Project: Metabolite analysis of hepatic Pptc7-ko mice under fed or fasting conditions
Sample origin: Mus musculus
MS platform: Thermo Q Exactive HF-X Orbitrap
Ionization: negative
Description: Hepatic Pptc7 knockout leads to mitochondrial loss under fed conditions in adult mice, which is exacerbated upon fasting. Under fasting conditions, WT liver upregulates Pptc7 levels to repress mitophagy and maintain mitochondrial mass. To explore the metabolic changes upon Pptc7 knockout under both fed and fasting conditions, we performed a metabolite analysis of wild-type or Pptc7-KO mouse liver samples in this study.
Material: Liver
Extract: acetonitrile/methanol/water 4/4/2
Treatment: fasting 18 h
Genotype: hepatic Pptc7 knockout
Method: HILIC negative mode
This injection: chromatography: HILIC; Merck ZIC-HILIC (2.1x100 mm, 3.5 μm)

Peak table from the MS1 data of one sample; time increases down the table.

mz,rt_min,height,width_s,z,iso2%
140.9852,18.13,1.3e6,4,-,-
155.0376,18.13,7.9e5,20,-,-
91.0291,18.14,1.1e6,7,-,-
115.0390,18.14,6.3e5,51,-,-
175.9534,18.15,7.1e5,500,-,-
120.0373,18.24,1.2e6,52,-,-
172.9139,18.30,6.6e5,37,-,-
76.9689,18.31,1.1e6,24,-,-
140.9852,18.32,1.4e6,6,-,-
141.1233,18.32,8.8e5,40,-,-
91.0291,18.33,1.0e6,26,-,-
136.9349,18.38,6.1e5,11,-,-
155.0354,18.45,9.7e5,28,-,-
172.9979,18.45,7.8e5,16,-,-
173.0006,18.48,6.4e5,6,-,-
156.0041,18.50,4.5e6,531,-,-
154.8753,18.50,2.3e6,23,-,-
172.8091,18.50,1.9e6,23,-,-
155.1245,18.50,1.9e6,40,-,-
140.9852,18.50,1.4e6,7,-,-
232.6930,18.50,1.1e6,23,-,-
140.9071,18.50,1.1e6,23,-,-
154.9664,18.50,9.2e5,8,-,-
450.8429,18.51,1.0e6,276,-,-
234.9827,18.51,7.0e5,398,-,-
689.7127,18.51,6.2e5,29,-,-
234.9754,18.52,2.4e6,500,-,-
155.0379,18.56,6.6e5,4,-,-
91.0291,18.63,1.3e6,5,-,-
230.1506,18.63,6.5e5,9,-,-
304.1877,18.67,5.8e5,9,-,-
76.9688,18.68,1.0e6,3,-,-
136.9349,18.69,6.1e5,19,-,-
140.9852,18.71,1.4e6,12,-,-
140.9852,18.77,1.5e6,5,-,-
155.0374,18.81,8.6e5,23,-,-
91.0291,18.82,9.9e5,11,-,-
136.9902,18.83,2.6e6,22,-,-
140.9852,18.85,1.4e6,2,-,-
96.9686,18.85,1.1e6,99,-,-
91.0291,18.88,1.0e6,7,-,-
136.9902,18.94,2.5e6,7,-,-
95.9791,18.94,1.5e6,41,-,-
140.9853,18.95,1.2e6,6,-,-
173.0002,18.96,6.5e5,23,-,-
140.9852,18.98,1.4e6,5,-,-
124.0006,18.98,6.3e5,52,-,-
91.0291,18.99,1.2e6,26,-,-
127.0002,19.00,9.1e5,99,-,-
76.9689,19.02,1.2e6,23,-,-
120.0373,19.04,1.1e6,21,-,-
136.9349,19.06,6.0e5,55,-,-
129.0547,19.07,5.9e5,160,-,-
154.8751,19.13,1.4e6,5,-,-
172.8089,19.13,1.1e6,5,-,-
140.9069,19.13,7.7e5,12,-,-
95.9791,19.15,1.6e6,9,-,-
136.9902,19.16,2.5e6,17,-,-
76.9689,19.22,1.0e6,13,-,-
140.9852,19.26,1.5e6,3,-,-
232.6927,19.27,6.2e5,12,-,-
88.9870,19.28,1.3e6,115,-,-
335.9021,19.31,6.6e5,41,-,-
120.0373,19.33,1.1e6,4,-,-
84.9501,19.34,1.3e6,7,-,-
140.9852,19.38,1.4e6,11,-,-
76.9689,19.38,1.1e6,42,-,-
130.9563,19.38,1.0e6,482,-,-
172.9144,19.38,6.7e5,11,-,-
136.9902,19.39,2.5e6,18,-,-
95.9791,19.41,1.5e6,16,-,-
155.0354,19.42,9.2e5,10,-,-
74.0236,19.44,6.4e5,49,-,-
173.0002,19.48,5.9e5,17,-,-
154.8751,19.50,1.8e6,7,-,-
155.1247,19.50,1.4e6,14,-,-
172.8089,19.50,1.3e6,7,-,-
173.1031,19.50,1.1e6,12,-,-
140.9068,19.50,8.5e5,7,-,-
141.1234,19.50,7.2e5,12,-,-
232.6927,19.50,6.9e5,12,-,-
233.1523,19.50,6.2e5,8,-,-
124.0064,19.57,2.0e6,3,-,-
115.0390,19.57,6.8e5,104,-,-
155.0343,19.57,6.4e5,4,-,-
140.9852,19.58,1.3e6,5,-,-
154.9656,19.58,9.0e5,14,-,-
173.1031,19.60,9.6e5,11,-,-
155.1247,19.61,1.3e6,11,-,-
120.0373,19.63,1.2e6,23,-,-
154.9674,19.63,6.7e5,4,-,-
136.9902,19.66,2.3e6,4,-,-
84.9501,19.66,1.4e6,25,-,-
201.0248,19.70,2.6e6,289,-,-
136.9902,19.70,2.4e6,3,-,-
155.0359,19.70,9.5e5,20,-,-
173.0003,19.70,5.8e5,12,-,-
95.9791,19.71,1.5e6,12,-,-
75.0077,19.72,7.6e5,238,-,-
140.9852,19.76,1.5e6,7,-,-
154.9654,19.77,9.1e5,18,-,-
172.9163,19.77,6.8e5,27,-,-
88.9870,19.78,1.5e6,78,-,-
136.9348,19.78,5.9e5,7,-,-
136.9902,19.79,2.4e6,8,-,-
124.0063,19.79,2.2e6,7,-,-
128.0343,19.79,1.3e6,8,-,-
140.9853,19.81,1.4e6,3,-,-
155.1247,19.81,1.3e6,13,-,-
173.1032,19.81,9.3e5,13,-,-
79.9563,19.82,9.9e5,4,-,-
120.0373,19.83,1.2e6,4,-,-
101.0234,19.85,8.1e5,80,-,-
136.9902,19.89,2.5e6,2,-,-
140.9852,19.89,1.3e6,3,-,-
120.0373,19.90,1.0e6,4,-,-
124.0006,19.91,5.9e5,54,-,-
140.9852,19.96,1.6e6,5,-,-
120.0373,19.96,9.9e5,4,-,-
95.9791,19.98,1.7e6,95,-,-
140.9853,20.02,1.4e6,3,-,-
154.9656,20.02,8.8e5,36,-,-
136.9902,20.06,2.0e6,2,-,-
120.0373,20.06,1.1e6,7,-,-
173.0001,20.06,6.4e5,24,-,-
154.8753,20.07,1.4e6,6,-,-
172.8092,20.08,1.0e6,6,-,-
87.0077,20.11,6.3e5,278,-,-
120.0372,20.14,1.2e6,5,-,-
172.9161,20.14,6.8e5,35,-,-
155.1247,20.15,1.7e6,6,-,-
154.8750,20.15,1.7e6,6,-,-
172.8088,20.15,1.2e6,6,-,-
173.1031,20.15,1.2e6,6,-,-
140.9069,20.15,9.0e5,6,-,-
141.1234,20.15,9.0e5,6,-,-
233.1526,20.15,6.3e5,6,-,-
232.6926,20.15,6.2e5,6,-,-
172.9143,20.16,6.1e5,4,-,-
120.0372,20.18,1.0e6,3,-,-
136.9902,20.27,2.2e6,12,1,-
140.9853,20.30,1.4e6,3,-,-
140.9853,20.35,1.3e6,8,-,-
120.0373,20.36,1.1e6,11,-,-
76.9689,20.36,9.9e5,24,-,-
155.0350,20.41,8.8e5,8,-,-
172.9975,20.41,5.9e5,8,-,-
120.0373,20.45,1.1e6,3,-,-
143.0201,20.45,8.2e5,282,-,-
154.8754,20.48,1.2e6,6,-,-
120.0372,20.48,1.1e6,5,-,-
172.8092,20.48,9.1e5,6,-,-
134.0462,20.49,1.2e6,58,-,-
140.9852,20.52,1.3e6,7,-,-
76.9689,20.53,9.7e5,17,-,-
99.0058,20.55,8.6e5,3,-,-
155.0364,20.56,8.3e5,8,-,-
172.9987,20.56,6.2e5,19,-,-
120.0372,20.57,9.7e5,3,-,-
96.9686,20.57,8.9e5,47,-,-
115.0390,20.57,6.2e5,101,-,-
79.9563,20.61,8.4e5,2,-,-
155.0368,20.63,8.4e5,6,-,-
136.9902,20.64,2.2e6,31,-,-
99.0053,20.64,9.5e5,232,-,-
134.0462,20.65,2.1e6,11,-,-
112.0506,20.66,6.5e5,22,-,-
88.9870,20.66,1.3e6,10,-,-
154.9656,20.67,8.4e5,20,-,-
140.9852,20.68,1.4e6,13,-,-
120.0373,20.68,1.1e6,13,-,-
88.0393,20.68,1.1e6,31,-,-
74.0236,20.68,1.1e6,22,-,-
101.0234,20.68,9.5e5,90,-,-
172.9159,20.68,5.9e5,19,-,-
155.1244,20.75,1.1e6,4,-,-
173.1028,20.75,8.0e5,4,-,-
155.0376,20.76,5.9e5,3,-,-
151.0602,20.77,6.4e5,137,-,-
172.9989,20.81,6.2e5,21,-,-
112.9845,20.82,9.1e5,171,-,-
155.1247,20.86,8.7e5,5,-,-
120.0373,20.87,1.0e6,5,-,-
155.0377,20.90,6.7e5,5,-,-
155.0357,20.92,8.4e5,11,-,-
120.0373,20.93,1.1e6,3,-,-
103.0390,20.93,9.7e5,267,-,-
155.1282,20.95,7.7e5,3,-,-
76.9688,20.98,9.2e5,4,-,-
120.0372,20.99,1.0e6,3,-,-
136.9902,21.02,2.3e6,18,-,-
140.9853,21.02,1.4e6,16,-,-
120.0373,21.02,1.1e6,6,-,-
154.9663,21.02,9.1e5,16,-,-
172.9157,21.02,6.3e5,22,-,-
84.9501,21.08,1.5e6,86,-,-
155.1244,21.08,1.3e6,3,-,-
134.0462,21.08,1.3e6,8,-,-
173.1028,21.08,8.4e5,3,-,-
155.1281,21.08,7.6e5,23,-,-
141.1232,21.08,7.4e5,3,-,-
136.9902,21.13,2.3e6,50,-,-
120.0373,21.14,1.1e6,6,-,-
154.9669,21.20,6.3e5,3,-,-
114.9352,21.21,8.0e5,11,-,-
140.9853,21.23,1.1e6,4,-,-
116.0244,21.25,1.4e6,75,-,-
84.9501,21.26,1.5e6,14,-,-
154.8758,21.26,1.8e6,11,-,-
155.1242,21.26,1.3e6,11,-,-
140.9074,21.26,1.1e6,5,-,-
120.0373,21.26,1.1e6,13,-,-
141.1232,21.26,8.4e5,15,-,-
173.1025,21.26,7.9e5,13,-,-
172.8097,21.27,1.1e6,16,-,-
76.9689,21.27,1.0e6,45,-,-
232.6939,21.27,7.1e5,11,-,-
146.8495,21.27,6.1e5,12,-,-
123.9010,21.28,7.8e5,38,-,-
124.0063,21.28,6.0e5,3,-,-
95.9791,21.38,9.2e5,23,-,-
101.0233,21.43,6.4e5,28,-,-
167.9308,21.47,1.5e6,73,-,-
134.0462,21.49,1.5e6,88,-,-
114.9353,21.54,1.0e6,16,-,-
116.0244,21.55,1.3e6,6,-,-
135.9700,21.55,5.9e5,17,-,-
116.0244,21.59,1.3e6,7,-,-
140.9853,21.63,7.2e5,3,-,-
73.0284,21.64,1.5e6,46,-,-
135.9700,21.64,7.7e5,5,-,-
120.0372,21.69,8.0e5,3,-,-
154.8759,21.70,1.1e6,9,-,-
140.9075,21.70,8.0e5,8,-,-
155.1242,21.70,6.5e5,14,-,-
112.0506,21.71,1.0e6,23,-,-
114.9352,21.73,1.1e6,10,-,-
112.9845,21.75,1.1e6,12,-,-
114.9352,21.79,1.0e6,6,-,-
91.0291,21.81,1.4e6,146,-,-
120.0373,21.81,6.6e5,5,-,-
112.0506,21.82,1.1e6,6,-,-
79.9563,21.85,1.7e6,3,-,-
98.9480,21.85,9.5e5,5,-,-
101.0597,21.86,5.9e5,5,-,-
112.0506,21.89,1.1e6,3,-,-
120.0373,21.89,6.3e5,4,-,-
96.0080,21.90,6.6e5,20,-,-
84.9501,21.91,1.3e6,7,-,-
100.9451,21.94,6.0e5,17,-,-
112.0506,21.95,1.3e6,4,-,-
126.9041,21.95,1.1e6,68,-,-
88.0393,21.95,6.5e5,4,-,-
114.9352,21.97,8.5e5,5,-,-
98.9480,21.98,2.0e6,14,-,-
197.9625,21.98,1.4e6,12,-,-
194.9879,21.99,7.5e5,13,-,-
112.0506,22.01,1.3e6,5,-,-
96.0080,22.02,7.8e5,38,-,-
146.8493,22.02,6.5e5,11,-,-
68.0131,22.03,8.5e5,32,-,-
135.9700,22.04,2.4e6,27,-,-
84.9501,22.04,1.5e6,4,-,-
93.0084,22.04,1.1e6,11,-,-
91.0291,22.05,1.5e6,17,-,-
160.9106,22.05,9.0e5,78,-,-
158.9109,22.05,8.9e5,26,-,-
112.0506,22.06,1.2e6,51,-,-
119.9459,22.08,1.0e6,17,-,-
317.9018,22.08,8.5e5,6,-,-
292.5670,22.09,1.0e6,3,-,-
155.1243,22.09,7.1e5,4,-,-
76.9689,22.10,1.4e6,4,-,-
136.9347,22.10,7.1e5,2,-,-
116.9275,22.11,4.5e6,4,-,-
96.9764,22.11,5.9e5,5,-,-
210.9311,22.12,2.0e6,13,-,-
286.9119,22.12,1.6e6,15,-,-
74.0236,22.12,7.3e5,75,-,-
130.9563,22.13,1.5e6,17,-,-
233.1525,22.13,1.5e6,7,-,-
136.9349,22.13,7.8e5,8,-,-
371.9223,22.13,6.6e5,15,-,-
76.9689,22.14,1.5e6,4,-,-
116.9275,22.15,4.8e6,2,-,-
235.9206,22.15,3.9e6,28,1,-
295.8871,22.15,3.7e6,22,-,-
336.8982,22.15,2.9e6,19,-,-
128.0343,22.15,1.8e6,82,-,-
313.8975,22.16,4.4e6,20,1,-
174.9539,22.16,4.3e6,56,-,-
136.9902,22.16,2.7e6,10,-,-
155.9460,22.16,1.5e6,52,-,-
91.0291,22.16,1.2e6,9,-,-
156.9432,22.16,9.6e5,37,-,-
154.9649,22.16,6.9e5,9,-,-
132.9533,22.16,6.7e5,11,-,-
288.9088,22.16,6.6e5,16,-,-
208.9340,22.17,4.8e6,14,-,-
392.8505,22.17,4.7e6,42,-,-
214.9136,22.17,2.5e6,28,-,-
354.8542,22.17,1.6e6,20,-,-
296.8843,22.17,1.3e6,23,-,-
235.9278,22.17,1.0e6,22,-,-
435.8059,22.17,9.4e5,19,-,-
256.8687,22.17,7.7e5,16,-,-
335.9020,22.17,7.6e5,16,-,-
294.9419,22.18,6.1e6,28,-,-
412.8244,22.18,5.9e6,16,1,23
494.8277,22.18,5.8e6,48,1,25
512.8382,22.18,5.2e6,42,1,27
470.8276,22.18,5.2e6,25,1,21
275.9301,22.18,5.1e6,29,1,11
508.8125,22.18,5.1e6,13,1,27
452.8171,22.18,4.1e6,39,1,28
448.8458,22.18,3.1e6,13,1,17
550.7691,22.18,2.4e6,10,1,38
490.8020,22.18,2.4e6,14,1,33
512.7837,22.18,1.9e6,17,1,-
236.9179,22.18,1.3e6,24,-,-
452.8717,22.18,1.3e6,42,1,20
374.8621,22.18,8.7e5,16,-,-
590.7606,22.18,8.6e5,19,1,-
650.7286,22.18,7.6e5,7,1,-
337.8977,22.18,7.3e5,16,-,-
295.8951,22.18,7.2e5,13,-,-
241.2169,22.18,7.2e5,40,-,-
530.7940,22.18,7.0e5,18,1,33
486.8017,22.18,6.8e5,22,-,-
155.0354,22.18,6.7e5,12,-,-
208.0723,22.18,6.0e5,47,-,-
572.8052,22.18,5.9e6,25,1,33
314.8945,22.18,1.4e6,18,-,-
275.8794,22.18,1.4e6,21,-,-
632.7722,22.18,1.3e6,19,1,37
76.9689,22.18,1.3e6,2,-,-
276.8765,22.18,1.1e6,20,-,-
87.0077,22.18,1.1e6,49,-,-
628.7462,22.18,1.1e6,8,1,38
457.2293,22.18,7.0e5,32,-,-
563.7729,22.18,6.2e5,8,-,-
434.8062,22.19,2.8e6,33,-,-
196.9016,22.19,1.8e6,25,-,-
311.2624,22.19,8.2e5,3,-,-
293.2212,22.19,7.8e5,12,-,-
84.9501,22.20,4.0e6,9,-,-
157.1224,22.20,8.7e5,52,-,-
124.0006,22.21,2.1e6,36,-,-
310.5473,22.21,1.6e6,3,-,-
233.1515,22.21,1.5e6,2,-,-
140.9852,22.21,8.5e5,12,-,-
75.0077,22.21,7.2e5,57,-,-
172.8099,22.21,6.9e5,3,-,-
234.9282,22.22,6.0e6,33,-,-
353.8571,22.22,2.2e6,18,-,-
232.8610,22.22,1.3e6,9,-,-
394.8468,22.22,8.6e5,25,-,-
278.9301,22.22,8.1e5,20,-,-
310.8044,22.22,7.1e5,21,-,-
199.1697,22.23,2.4e6,71,1,-
294.8949,22.23,2.2e6,4,-,-
393.8500,22.23,1.1e6,48,-,-
253.2171,22.23,8.1e5,46,-,-
136.9902,22.24,2.8e6,5,-,-
116.9275,22.25,5.0e6,9,-,-
136.9350,22.26,6.6e5,32,-,-
124.0063,22.27,4.8e6,28,-,-
76.9689,22.28,1.4e6,8,-,-
257.2390,22.28,6.1e5,32,-,-
379.2519,22.29,1.9e6,39,-,-
485.2823,22.29,1.0e6,50,-,-
232.8565,22.29,9.1e5,11,-,-
269.2121,22.29,7.1e5,68,-,-
137.9855,22.30,1.5e6,45,-,-
101.0597,22.31,1.7e6,47,-,-
129.0911,22.31,6.4e5,53,-,-
84.9501,22.32,4.0e6,47,-,-
135.9700,22.32,3.1e6,10,-,-
136.9902,22.32,2.3e6,3,-,-
351.2206,22.33,2.8e6,35,1,-
162.9815,22.33,2.3e6,68,-,-
292.5667,22.33,1.4e6,23,-,-
233.1586,22.33,1.3e6,12,-,-
227.2013,22.33,1.3e6,48,-,-
279.2325,22.33,1.2e6,69,-,-
232.8601,22.33,9.5e5,15,-,-
155.1278,22.33,8.0e5,5,-,-
294.8950,22.34,1.9e6,5,-,-
450.8343,22.34,8.6e5,57,-,-
73.0284,22.35,3.1e6,42,-,-
91.0291,22.35,1.1e6,6,-,-
232.9925,22.35,7.5e5,6,-,-
284.2674,22.36,4.0e6,52,-,-
429.1977,22.36,1.0e6,29,-,-
281.2482,22.36,2.3e6,54,-,-
76.9689,22.36,9.1e5,2,-,-
124.0006,22.37,2.8e6,8,-,-
269.2484,22.37,6.4e5,37,-,-
232.6940,22.38,3.1e6,23,-,-
233.1518,22.38,2.2e6,16,1,-
